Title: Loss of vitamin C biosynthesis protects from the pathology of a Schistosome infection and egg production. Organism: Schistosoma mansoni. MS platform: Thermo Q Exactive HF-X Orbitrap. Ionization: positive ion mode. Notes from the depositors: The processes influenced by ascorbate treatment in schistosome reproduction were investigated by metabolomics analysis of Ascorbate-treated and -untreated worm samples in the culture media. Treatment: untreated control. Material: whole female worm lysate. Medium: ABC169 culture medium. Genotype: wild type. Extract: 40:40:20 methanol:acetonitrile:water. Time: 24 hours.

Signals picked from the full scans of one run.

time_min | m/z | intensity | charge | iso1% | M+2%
2.18 | 90.065 | 1.4e5 | - | - | -
2.19 | 744.588 | 7.6e5 | - | - | -
2.19 | 747.607 | 5.5e5 | - | - | -
2.19 | 769.592 | 3.0e5 | - | - | -
2.19 | 590.424 | 2.0e5 | - | - | -
2.19 | 156.101 | 1.9e5 | - | - | -
2.19 | 111.091 | 1.9e5 | - | - | -
2.19 | 77.822 | 1.8e5 | - | - | -
2.19 | 104.992 | 1.2e5 | - | - | -
2.21 | 174.148 | 5.9e5 | - | - | -
2.21 | 118.076 | 5.4e5 | - | - | -
2.21 | 233.149 | 3.0e5 | - | - | -
2.23 | 118.095 | 6.0e5 | - | - | -
2.23 | 300.200 | 2.7e5 | - | - | -
2.23 | 212.149 | 2.2e5 | - | - | -
2.23 | 203.183 | 1.9e5 | - | - | -
2.23 | 740.520 | 1.8e5 | - | - | -
2.23 | 192.138 | 1.3e5 | - | - | -
2.25 | 151.096 | 6.2e5 | - | - | -
2.25 | 750.541 | 3.7e5 | - | - | -
2.25 | 476.305 | 2.3e5 | - | - | -
2.25 | 89.079 | 1.7e5 | - | - | -
2.25 | 796.618 | 1.6e5 | - | - | -
2.27 | 104.107 | 2.3e6 | - | - | -
2.27 | 735.571 | 6.9e5 | - | - | -
2.27 | 724.525 | 6.2e5 | 1 | 41 | -
2.27 | 117.102 | 5.5e5 | - | - | -
2.27 | 546.399 | 1.5e5 | - | - | -
2.29 | 784.579 | 1.9e6 | - | - | -
2.29 | 192.159 | 1.8e6 | - | - | -
2.29 | 162.112 | 4.3e5 | - | - | -
2.29 | 253.118 | 3.9e5 | - | - | -
2.29 | 165.113 | 3.8e5 | - | - | -
2.29 | 158.153 | 3.7e5 | - | - | -
2.29 | 103.955 | 3.3e5 | - | - | -
2.29 | 756.551 | 3.2e5 | - | - | -
2.29 | 165.078 | 2.8e5 | - | - | -
2.29 | 432.279 | 2.6e5 | - | - | -
2.29 | 105.954 | 1.5e5 | - | - | -
2.33 | 90.055 | 1.9e6 | - | - | -
2.33 | 118.090 | 8.7e5 | - | - | -
2.33 | 221.034 | 3.9e5 | - | - | -
2.33 | 324.845 | 2.9e5 | - | - | -
2.33 | 775.602 | 1.7e5 | - | - | -
2.35 | 168.122 | 3.9e5 | - | - | -
2.35 | 322.846 | 2.6e5 | - | - | -
2.35 | 223.032 | 2.6e5 | - | - | -
2.35 | 84.507 | 1.2e5 | - | - | -
2.35 | 204.101 | 1.2e5 | - | - | -
2.36 | 235.912 | 9.1e5 | - | - | -
2.36 | 313.320 | 6.9e5 | - | - | -
2.36 | 147.983 | 3.2e5 | - | - | -
2.36 | 237.910 | 2.7e5 | - | - | -
2.36 | 471.306 | 1.5e5 | - | - | -
2.36 | 93.057 | 1.2e5 | - | - | -
2.38 | 259.282 | 2.6e5 | - | - | -
2.38 | 752.555 | 2.2e5 | - | - | -
2.38 | 110.060 | 2.1e5 | - | - | -
2.38 | 193.162 | 2.1e5 | - | - | -
2.38 | 207.123 | 1.8e5 | - | - | -
2.38 | 189.113 | 1.6e5 | - | - | -
2.38 | 144.950 | 1.5e5 | - | - | -
2.38 | 187.126 | 1.2e5 | - | - | -
2.38 | 719.575 | 1.0e5 | - | - | -
2.40 | 97.076 | 1.8e5 | - | - | -
2.40 | 203.995 | 1.6e5 | - | - | -
2.40 | 792.588 | 1.6e5 | - | - | -
2.40 | 865.647 | 1.4e5 | - | - | -
2.40 | 314.305 | 9.7e4 | - | - | -
2.42 | 116.070 | 1.5e6 | - | - | -
2.42 | 233.914 | 8.8e5 | - | - | -
2.42 | 482.403 | 2.0e5 | - | - | -
2.42 | 85.065 | 1.6e5 | - | - | -
2.42 | 98.096 | 1.5e5 | - | - | -
2.42 | 319.185 | 1.5e5 | - | - | -
2.42 | 526.428 | 1.3e5 | - | - | -
2.42 | 179.063 | 1.3e5 | - | - | -
2.42 | 824.613 | 1.3e5 | - | - | -
2.44 | 399.249 | 2.0e5 | - | - | -
2.46 | 176.128 | 4.4e5 | - | - | -
2.46 | 795.570 | 2.2e5 | - | - | -
2.46 | 228.195 | 2.2e5 | - | - | -
2.46 | 138.091 | 1.6e5 | - | - | -
2.46 | 309.253 | 1.6e5 | - | - | -
2.46 | 144.949 | 1.5e5 | - | - | -
2.46 | 143.118 | 1.5e5 | - | - | -
2.46 | 326.843 | 1.4e5 | - | - | -
2.48 | 166.096 | 3.7e5 | - | - | -
2.48 | 354.284 | 3.7e5 | - | - | -
2.48 | 152.948 | 1.7e5 | - | - | -
2.48 | 414.320 | 1.4e5 | - | - | -
2.48 | 81.045 | 1.2e5 | - | - | -
2.50 | 118.084 | 1.3e6 | - | - | -
2.50 | 458.346 | 2.6e5 | - | - | -
2.52 | 175.107 | 1.9e5 | - | - | -
2.53 | 118.038 | 1.8e5 | - | - | -
2.53 | 274.237 | 1.6e5 | - | - | -
2.53 | 107.085 | 1.4e5 | - | - | -
2.55 | 769.554 | 2.9e5 | - | - | -
2.55 | 376.258 | 2.5e5 | - | - | -
